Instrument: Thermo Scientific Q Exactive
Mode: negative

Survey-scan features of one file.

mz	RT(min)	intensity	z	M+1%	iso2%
173.002	13.25	1.0e5	-	-	-
140.964	13.25	9.3e4	-	-	-
248.071	13.27	7.3e5	-	-	-
199.055	13.27	7.2e5	-	-	-
278.000	13.27	2.8e5	-	-	-
235.953	13.27	2.6e5	-	-	-
316.140	13.27	1.8e5	-	-	-
122.975	13.27	1.8e5	-	-	-
245.114	13.27	1.7e5	-	-	-
231.062	13.27	1.7e5	-	-	-
114.964	13.27	1.5e5	-	-	-
153.981	13.27	1.3e5	-	-	-
260.063	13.27	1.0e5	-	-	-
118.009	13.30	5.5e5	1	6	-
119.976	13.30	4.9e5	-	-	-
304.134	13.30	3.1e5	-	-	-
91.050	13.30	2.1e5	-	-	-
86.024	13.30	1.3e5	-	-	-
374.093	13.30	1.2e5	-	-	-
156.030	13.30	1.2e5	-	-	-
196.045	13.30	1.1e5	-	-	-
165.041	13.30	1.1e5	-	-	-
398.123	13.30	1.1e5	-	-	-
247.989	13.30	1.1e5	-	-	-
376.136	13.30	1.1e5	-	-	-
292.016	13.30	9.7e4	-	-	-
115.920	13.30	9.2e4	-	-	-
118.091	13.33	7.4e5	-	-	-
259.091	13.33	6.8e5	1	10	-
200.054	13.33	6.0e5	-	-	-
133.062	13.33	5.1e5	-	-	-
198.061	13.33	4.1e5	1	17	-
200.067	13.33	2.8e5	-	-	-
249.054	13.33	2.2e5	-	-	-
302.124	13.33	1.9e5	-	-	-
267.072	13.33	1.8e5	-	-	-
306.048	13.33	1.5e5	-	-	-
217.991	13.33	1.4e5	-	-	-
237.109	13.33	1.2e5	-	-	-
261.072	13.33	1.1e5	-	-	-
275.113	13.33	1.0e5	-	-	-
171.066	13.33	9.5e4	-	-	-
302.045	13.36	7.3e5	1	12	-
115.040	13.36	5.2e5	1	8	-
217.003	13.36	3.2e5	-	-	-
273.052	13.36	2.0e5	-	-	-
119.048	13.36	1.8e5	-	-	-
135.029	13.36	1.7e5	-	-	-
359.124	13.36	1.5e5	-	-	-
207.080	13.36	1.4e5	-	-	-
243.062	13.36	1.3e5	-	-	-
148.991	13.36	1.3e5	-	-	-
311.108	13.36	9.7e4	-	-	-
116.035	13.36	9.4e4	-	-	-
132.867	13.36	9.2e4	-	-	-
118.092	13.39	6.1e5	-	-	-
100.040	13.39	3.3e5	-	-	-
231.098	13.39	3.3e5	-	-	-
145.050	13.39	3.2e5	-	-	-
664.116	13.39	3.2e5	1	31	-
279.034	13.39	2.9e5	-	-	-
235.991	13.39	2.5e5	-	-	-
308.098	13.39	2.3e5	1	23	-
287.086	13.39	2.1e5	-	-	-
290.124	13.39	1.8e5	-	-	-
259.062	13.39	1.6e5	-	-	-
231.023	13.39	1.5e5	-	-	-
209.041	13.39	1.3e5	-	-	-
315.080	13.41	4.3e5	-	-	-
294.029	13.41	3.6e5	-	-	-
204.051	13.41	1.4e5	-	-	-
308.991	13.41	1.1e5	-	-	-
314.965	13.41	1.1e5	-	-	-
229.011	13.41	1.1e5	-	-	-
205.071	13.41	1.1e5	-	-	-
132.964	13.43	8.0e5	-	-	-
168.027	13.43	4.6e5	-	-	-
138.970	13.43	3.7e5	-	-	-
558.153	13.43	2.7e5	-	-	-
259.056	13.43	2.4e5	-	-	-
293.099	13.43	2.4e5	-	-	-
228.049	13.43	2.2e5	-	-	-
475.112	13.43	1.9e5	-	-	-
228.036	13.43	1.5e5	-	-	-
220.119	13.43	1.2e5	-	-	-
157.025	13.43	1.2e5	-	-	-
170.045	13.45	3.7e5	-	-	-
135.030	13.45	2.6e5	-	-	-
382.099	13.45	1.9e5	-	-	-
225.016	13.45	1.7e5	-	-	-
562.091	13.45	1.6e5	-	-	-
166.034	13.45	1.1e5	-	-	-
256.082	13.47	4.4e5	-	-	-
336.050	13.47	4.1e5	-	-	-
262.093	13.47	4.0e5	-	-	-
635.142	13.47	3.1e5	1	40	-
147.043	13.47	2.7e5	-	-	-
286.124	13.47	2.3e5	-	-	-
254.078	13.47	1.4e5	-	-	-
286.068	13.47	1.1e5	-	-	-
400.155	13.47	9.1e4	-	-	-
146.100	13.49	5.0e5	-	-	-
394.135	13.49	4.2e5	1	23	-
288.066	13.49	2.5e5	1	24	-
116.035	13.49	1.2e5	-	-	-
228.099	13.49	9.6e4	-	-	-
129.067	13.51	3.7e5	-	-	-
459.085	13.51	3.4e5	1	17	-
74.004	13.51	2.4e5	-	-	-
121.981	13.51	1.4e5	-	-	-
243.110	13.51	1.2e5	-	-	-
218.067	13.51	1.0e5	-	-	-
784.148	13.53	6.7e5	1	35	9
347.102	13.53	5.8e5	1	11	-
174.040	13.53	3.3e5	-	-	-
231.062	13.53	2.7e5	-	-	-
122.033	13.53	1.8e5	-	-	-
324.050	13.53	1.7e5	-	-	-
565.090	13.53	1.5e5	-	-	-
103.040	13.53	1.5e5	-	-	-
193.065	13.53	1.1e5	-	-	-
87.008	13.55	5.7e5	-	-	-
105.989	13.55	4.5e5	-	-	-
75.028	13.55	4.2e5	-	-	-
288.109	13.55	3.7e5	-	-	-
156.030	13.55	9.7e4	-	-	-
367.056	13.57	6.6e5	1	11	-
471.082	13.57	5.8e5	1	18	-
145.118	13.57	3.6e5	-	-	-
664.116	13.57	3.3e5	1	32	-
355.018	13.57	2.1e5	-	-	-
261.072	13.57	1.9e5	-	-	-
250.992	13.57	1.9e5	-	-	-
167.011	13.57	1.6e5	-	-	-
258.072	13.57	1.5e5	-	-	-
522.026	13.57	1.4e5	-	-	-
130.998	13.57	1.3e5	-	-	-
553.977	13.57	1.1e5	-	-	-
534.096	13.57	1.0e5	-	-	-
112.937	13.58	5.9e5	-	-	-
227.064	13.58	2.4e5	-	-	-
418.005	13.58	2.1e5	-	-	-
249.054	13.58	2.0e5	-	-	-
231.941	13.58	2.0e5	-	-	-
177.040	13.58	2.0e5	-	-	-
457.069	13.58	1.8e5	-	-	-
260.070	13.58	1.3e5	-	-	-
160.025	13.58	1.2e5	-	-	-
382.550	13.60	6.8e5	1	9	-
166.081	13.60	4.6e5	1	9	-
74.044	13.60	2.9e5	-	-	-
161.064	13.60	2.5e5	-	-	-
74.003	13.60	2.4e5	-	-	-
146.058	13.60	2.2e5	-	-	-
118.009	13.60	2.0e5	-	-	-
175.036	13.60	1.8e5	-	-	-
148.071	13.60	1.6e5	-	-	-
766.107	13.60	1.6e5	-	-	-
122.066	13.60	1.3e5	-	-	-
96.969	13.60	1.3e5	-	-	-
125.035	13.60	1.3e5	-	-	-
156.027	13.60	1.1e5	-	-	-
273.038	13.60	1.0e5	-	-	-
226.083	13.60	9.9e4	-	-	-
165.945	13.62	4.6e5	-	-	-
276.108	13.62	3.0e5	1	17	-
438.082	13.62	1.8e5	-	-	-
94.000	13.62	1.6e5	-	-	-
286.050	13.62	1.6e5	-	-	-
314.097	13.62	1.2e5	-	-	-
808.117	13.64	1.8e5	-	-	-
101.072	13.64	1.8e5	-	-	-
382.100	13.64	1.7e5	-	-	-
383.113	13.64	1.2e5	-	-	-
78.034	13.64	1.1e5	-	-	-
386.033	13.66	7.9e5	1	10	9
193.035	13.66	5.4e5	-	-	-
394.135	13.66	2.8e5	-	-	-
614.163	13.66	2.5e5	-	-	-
220.064	13.66	2.5e5	-	-	-
196.045	13.66	2.3e5	-	-	-
267.072	13.66	1.6e5	-	-	-
346.055	13.66	1.4e5	-	-	-
198.052	13.66	1.3e5	-	-	-
474.148	13.66	1.2e5	-	-	-
434.086	13.66	9.8e4	-	-	-
129.067	13.69	4.4e5	-	-	-
147.043	13.69	4.2e5	-	-	-
104.001	13.69	3.9e5	-	-	-
336.050	13.69	3.4e5	-	-	-
72.993	13.69	3.2e5	-	-	-
168.027	13.69	3.2e5	-	-	-
247.093	13.69	2.9e5	-	-	-
315.081	13.69	2.8e5	-	-	-
293.099	13.69	2.4e5	-	-	-
245.046	13.69	2.3e5	-	-	-
228.049	13.69	2.0e5	-	-	-
92.975	13.69	1.7e5	-	-	-
131.046	13.69	1.3e5	-	-	-
289.177	13.69	1.2e5	-	-	-
308.992	13.69	1.2e5	-	-	-
280.012	13.69	1.1e5	-	-	-
537.095	13.69	1.0e5	-	-	-
261.010	13.69	1.0e5	-	-	-
152.035	13.69	9.7e4	-	-	-
403.148	13.72	6.1e5	-	-	-
305.902	13.72	5.1e5	1	15	-
217.071	13.72	3.5e5	-	-	-
521.131	13.72	3.0e5	-	-	-
563.178	13.72	2.8e5	-	-	-
191.019	13.72	2.6e5	-	-	-
130.051	13.72	2.4e5	-	-	-
116.007	13.72	2.0e5	-	-	-
383.051	13.72	1.8e5	-	-	-
106.039	13.72	1.7e5	-	-	-
128.081	13.72	1.4e5	-	-	-
102.088	13.72	1.3e5	-	-	-
228.036	13.72	1.3e5	-	-	-
155.046	13.72	1.3e5	-	-	-
317.098	13.72	1.2e5	-	-	-
105.032	13.72	1.1e5	-	-	-
85.029	13.75	7.4e5	-	-	-
115.040	13.75	3.8e5	-	-	-
104.069	13.75	3.7e5	-	-	-
609.083	13.75	3.5e5	1	26	-
406.001	13.75	3.5e5	-	-	-
245.970	13.75	3.4e5	-	-	-
145.991	13.75	3.4e5	-	-	-
111.008	13.75	3.3e5	-	-	-
563.122	13.75	2.3e5	-	-	-
611.090	13.75	2.1e5	-	-	-
183.970	13.75	1.9e5	-	-	-
343.090	13.75	1.4e5	-	-	-
143.071	13.75	1.4e5	-	-	-
186.038	13.75	1.3e5	-	-	-
171.006	13.75	1.1e5	-	-	-
118.013	13.75	9.9e4	-	-	-
96.990	13.77	5.3e5	-	-	-
361.137	13.77	4.0e5	1	17	-
104.002	13.77	2.2e5	-	-	-
305.910	13.77	2.1e5	-	-	-
389.132	13.77	1.7e5	-	-	-
353.029	13.77	1.4e5	-	-	-
244.013	13.77	1.4e5	-	-	-
132.078	13.77	1.3e5	-	-	-
318.095	13.77	1.2e5	-	-	-
399.045	13.77	1.1e5	-	-	-
218.103	13.77	9.4e4	-	-	-
142.051	13.80	3.7e5	-	-	-
196.923	13.80	3.0e5	-	-	-
352.045	13.80	1.7e5	-	-	-
114.019	13.80	1.1e5	-	-	-
213.947	13.80	1.0e5	-	-	-
538.099	13.80	1.0e5	-	-	-
145.014	13.83	6.5e5	-	-	-
174.937	13.83	5.5e5	-	-	-
388.055	13.83	5.4e5	-	-	-
115.920	13.83	5.1e5	-	-	-
613.139	13.83	4.7e5	1	20	-
97.959	13.83	4.2e5	-	-	-
196.885	13.83	3.8e5	-	-	-
88.988	13.83	3.7e5	-	-	-
98.964	13.83	3.6e5	-	-	-
79.957	13.83	3.2e5	-	-	-
104.070	13.83	2.5e5	-	-	-
216.909	13.83	2.1e5	-	-	-
252.914	13.83	2.0e5	-	-	-
312.016	13.83	1.9e5	-	-	-
337.034	13.83	1.8e5	-	-	-
535.036	13.83	1.7e5	-	-	-
275.021	13.83	1.5e5	-	-	-
132.079	13.83	1.1e5	-	-	-
145.050	13.83	1.1e5	-	-	-
616.149	13.83	1.1e5	-	-	-
289.067	13.83	9.7e4	-	-	-
226.830	13.83	9.5e4	-	-	-
112.937	13.86	7.5e5	-	-	-
136.891	13.86	7.1e5	-	-	-
232.939	13.86	6.2e5	-	-	-
194.905	13.86	6.1e5	-	-	-
418.005	13.86	5.4e5	-	-	-
419.054	13.86	5.3e5	-	-	-
99.926	13.86	4.6e5	-	-	-
353.077	13.86	4.3e5	-	-	-
325.034	13.86	3.4e5	-	-	-
187.108	13.86	2.9e5	-	-	-
135.894	13.86	2.9e5	-	-	-
203.056	13.86	2.6e5	-	-	-
258.038	13.86	1.8e5	-	-	-
273.038	13.86	1.5e5	-	-	-
272.055	13.86	1.3e5	-	-	-
265.939	13.86	1.3e5	-	-	-
158.082	13.86	1.3e5	-	-	-
88.004	13.86	1.1e5	-	-	-
402.081	13.86	1.1e5	-	-	-
132.900	13.86	1.1e5	-	-	-
137.891	13.86	1.0e5	-	-	-
247.093	13.89	3.1e5	-	-	-
236.952	13.89	2.9e5	-	-	-
231.955	13.89	1.4e5	-	-	-
287.052	13.89	1.3e5	-	-	-
320.055	13.89	1.2e5	-	-	-
116.035	13.89	1.1e5	-	-	-
100.933	13.89	1.1e5	-	-	-
390.055	13.89	9.8e4	-	-	-
370.056	13.89	9.4e4	-	-	-
226.102	13.89	9.2e4	-	-	-
133.062	13.92	6.0e5	-	-	-
568.057	13.92	5.2e5	1	26	-
570.063	13.92	3.5e5	-	-	-
302.533	13.92	3.2e5	-	-	-
565.047	13.92	2.8e5	-	-	-
203.067	13.92	2.3e5	-	-	-
131.981	13.92	1.2e5	-	-	-
156.927	13.94	4.8e5	-	-	-
117.928	13.94	2.9e5	-	-	-
566.122	13.94	2.7e5	-	-	-
305.543	13.94	1.7e5	-	-	-
410.563	13.94	1.2e5	-	-	-
198.017	13.94	9.3e4	-	-	-
133.064	13.97	7.1e5	-	-	-
96.990	13.97	6.9e5	-	-	-
359.043	13.97	3.1e5	-	-	-
644.029	13.97	2.8e5	-	-	-
189.051	13.97	2.6e5	-	-	-
174.933	13.97	1.5e5	-	-	-
650.049	13.97	1.3e5	-	-	-
432.558	13.97	1.1e5	-	-	-
319.071	13.97	9.7e4	-	-	-
194.927	14.00	7.6e5	-	-	-
134.916	14.00	6.3e5	-	-	-
239.958	14.00	2.8e5	-	-	-
159.939	14.00	1.8e5	-	-	-
267.953	14.00	1.3e5	-	-	-
97.959	14.02	5.9e5	-	-	-
270.839	14.02	5.5e5	-	-	-
406.772	14.02	4.4e5	-	-	-
234.891	14.02	3.3e5	-	-	-
386.836	14.02	2.6e5	-	-	-
288.859	14.02	2.3e5	-	-	-
310.792	14.02	2.0e5	-	-	-
230.007	14.02	1.6e5	-	-	-
504.748	14.02	1.6e5	-	-	-
274.104	14.02	1.5e5	-	-	-
342.070	14.02	1.5e5	-	-	-
335.064	14.02	1.2e5	-	-	-
328.881	14.02	1.2e5	-	-	-
392.017	14.05	4.2e5	-	-	-
274.177	14.05	4.0e5	-	-	-
174.016	14.05	4.0e5	-	-	-
430.844	14.05	3.9e5	-	-	-
381.988	14.05	3.4e5	-	-	-
154.001	14.05	3.2e5	-	-	-
132.946	14.05	3.2e5	-	-	-
606.013	14.05	2.5e5	-	-	-
104.001	14.05	2.4e5	-	-	-
526.823	14.05	2.4e5	-	-	-
394.859	14.05	2.0e5	-	-	-
484.813	14.05	1.9e5	-	-	-
608.019	14.05	1.8e5	-	-	-
268.947	14.05	1.7e5	-	-	-
468.781	14.05	1.6e5	-	-	-
184.001	14.05	1.6e5	-	-	-
301.947	14.05	1.4e5	-	-	-
290.099	14.05	1.3e5	-	-	-
156.066	14.05	1.2e5	-	-	-
430.825	14.05	1.2e5	-	-	-
244.022	14.05	1.1e5	-	-	-
116.959	14.05	1.1e5	-	-	-
342.016	14.05	1.0e5	-	-	-
341.109	14.05	9.4e4	-	-	-
540.052	14.08	6.0e5	1	22	-
267.963	14.08	5.0e5	-	-	-
216.027	14.08	4.9e5	-	-	-
137.996	14.08	4.8e5	-	-	-
208.962	14.08	3.7e5	-	-	-
706.999	14.08	3.6e5	-	-	-
252.485	14.08	3.2e5	-	-	-
429.972	14.08	2.7e5	-	-	-
444.032	14.08	2.6e5	-	-	-
300.048	14.08	2.0e5	-	-	-
492.854	14.08	1.9e5	-	-	-
97.977	14.08	1.9e5	-	-	-
247.033	14.08	1.8e5	-	-	-
744.955	14.08	1.5e5	-	-	-
299.002	14.08	1.5e5	-	-	-
550.896	14.08	1.4e5	-	-	-
590.832	14.08	1.4e5	-	-	-
505.978	14.08	1.3e5	-	-	-
198.053	14.08	1.2e5	-	-	-
646.979	14.08	1.2e5	-	-	-
397.965	14.08	1.2e5	-	-	-
134.943	14.08	1.2e5	-	-	-
603.002	14.08	1.2e5	-	-	-
336.971	14.08	1.2e5	-	-	-
299.989	14.08	1.2e5	-	-	-
233.077	14.08	1.0e5	-	-	-
306.939	14.08	1.0e5	-	-	-
401.129	14.08	9.5e4	-	-	-
204.986	14.08	9.5e4	-	-	-
